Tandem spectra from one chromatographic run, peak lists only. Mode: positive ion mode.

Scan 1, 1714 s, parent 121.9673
peaks = [(120.0808, 280), (107.0732, 999), (106.0648, 636)]

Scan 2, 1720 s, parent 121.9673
peaks = [(120.0821, 127), (107.0737, 603), (106.0667, 999)]

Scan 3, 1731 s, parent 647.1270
peaks = [(647.1265, 999), (645.4383, 50), (645.1906, 67), (645.0892, 5), (644.9424, 89), (644.6910, 35), (644.4372, 7), (226.9575, 18), (158.9666, 7)]

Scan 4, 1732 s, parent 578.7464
peaks = [(578.7473, 999), (226.9541, 8), (158.9666, 20)]

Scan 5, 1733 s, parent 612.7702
peaks = [(612.7709, 999), (611.2097, 14), (611.0116, 16), (610.8131, 11), (311.1284, 8), (226.9545, 7)]

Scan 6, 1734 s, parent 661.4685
peaks = [(661.4686, 999), (659.9511, 93), (659.7686, 50), (659.7049, 133), (659.6010, 55), (659.4487, 197), (659.2609, 29), (659.2023, 99), (659.0945, 12), (658.9530, 21), (652.0963, 8), (649.9282, 9), (649.7565, 9), (649.4290, 8), (649.2265, 12), (649.0373, 10), (646.6304, 11), (646.4352, 15), (646.2380, 18), (646.0348, 16), (645.4465, 8), (645.1929, 16), (644.9402, 24), (644.6902, 27), (644.4421, 19), (325.1472, 17), (158.9669, 40)]

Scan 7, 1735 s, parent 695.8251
peaks = [(695.8270, 999), (694.3030, 20), (694.1622, 22), (694.0660, 11), (694.0219, 14), (693.9592, 12), (693.8694, 19), (693.7919, 12), (693.6642, 18), (693.4695, 16), (684.4607, 20), (684.2630, 29), (684.0592, 23), (683.8589, 15), (683.7865, 11), (683.6158, 12), (681.7214, 15), (681.6560, 13), (681.4602, 51), (681.2189, 59), (681.0569, 11), (680.9645, 39), (663.6428, 12), (663.4454, 10), (661.2457, 13), (661.0417, 17), (660.8423, 16), (660.6404, 10)]

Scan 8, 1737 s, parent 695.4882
peaks = [(695.4902, 999), (693.9557, 19), (693.8731, 26), (693.7875, 16), (693.6654, 37), (693.4665, 75), (693.2644, 68), (693.0673, 26), (692.9778, 13), (692.8647, 13), (684.4625, 22), (684.2623, 31), (684.0562, 42), (683.9514, 13), (683.8560, 21), (683.7823, 15), (683.6171, 14), (681.7184, 18), (681.6555, 21), (681.4644, 71), (681.2435, 47), (681.2193, 51), (681.0548, 19), (680.9648, 40), (663.6456, 13), (661.2454, 17), (661.0440, 25), (660.8405, 22)]

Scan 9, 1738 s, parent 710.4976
peaks = [(710.5005, 999), (708.4714, 32), (708.2773, 22), (708.0684, 19), (699.2689, 25), (699.0659, 40), (698.8652, 47), (698.7933, 20), (698.6558, 38), (698.6314, 34), (698.4609, 42), (698.2914, 32), (696.4672, 28), (696.2618, 36), (696.0685, 45), (695.9791, 36), (695.8699, 24), (695.7260, 56), (695.4766, 46), (692.9772, 39), (692.7249, 91), (692.4746, 133), (692.2241, 140), (691.9718, 99), (684.2604, 25), (678.4522, 19), (675.2527, 18), (670.2059, 20)]

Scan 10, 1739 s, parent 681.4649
peaks = [(681.4681, 999), (679.6115, 12), (679.4550, 23), (679.2586, 18), (679.0527, 11), (671.7779, 13), (670.2485, 24), (670.0488, 45), (669.8464, 77), (669.6470, 83), (669.4452, 61), (669.2736, 22), (669.1085, 18), (667.2485, 15), (667.0494, 27), (666.8494, 41), (666.7061, 13), (666.6463, 41), (666.4503, 54), (666.2452, 20), (662.9573, 14), (662.7058, 17), (661.8044, 34), (661.4696, 32), (655.2427, 13), (655.0380, 13), (654.8416, 13), (652.4377, 12)]

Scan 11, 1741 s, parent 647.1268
peaks = [(647.1287, 999), (645.4452, 70), (645.2535, 21), (645.1937, 109), (645.0935, 25), (644.9416, 169), (644.7536, 13), (644.6921, 49), (644.4433, 12), (637.5849, 22), (637.4238, 15), (637.2526, 14), (635.4213, 12), (635.2552, 21), (635.0816, 18), (635.0271, 12), (634.8276, 26), (634.6235, 48), (634.4234, 52), (634.2236, 35), (633.9396, 13), (633.6843, 17), (633.4348, 19), (632.0261, 22), (631.8227, 33), (631.6232, 22), (631.4235, 11)]

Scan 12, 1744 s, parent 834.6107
peaks = [(834.6139, 999), (822.1505, 9), (821.9479, 9), (820.8079, 15), (820.5581, 27), (820.3038, 35), (820.0535, 23), (817.2990, 7), (817.0526, 19), (816.8019, 26), (816.5561, 21), (816.3043, 17), (816.0587, 9), (812.5677, 7), (807.3365, 7), (807.1424, 9), (806.9391, 7), (802.5415, 8), (802.2952, 13), (802.0476, 17), (801.7938, 20), (801.5431, 13), (799.0466, 8), (798.7897, 9), (798.5447, 10), (795.5325, 9), (784.0271, 7), (783.7772, 7)]

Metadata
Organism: Nostoc calcicola
Mass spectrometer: impact
Fraction: BB3
Data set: Fractionation of strain 142 and 5
Repository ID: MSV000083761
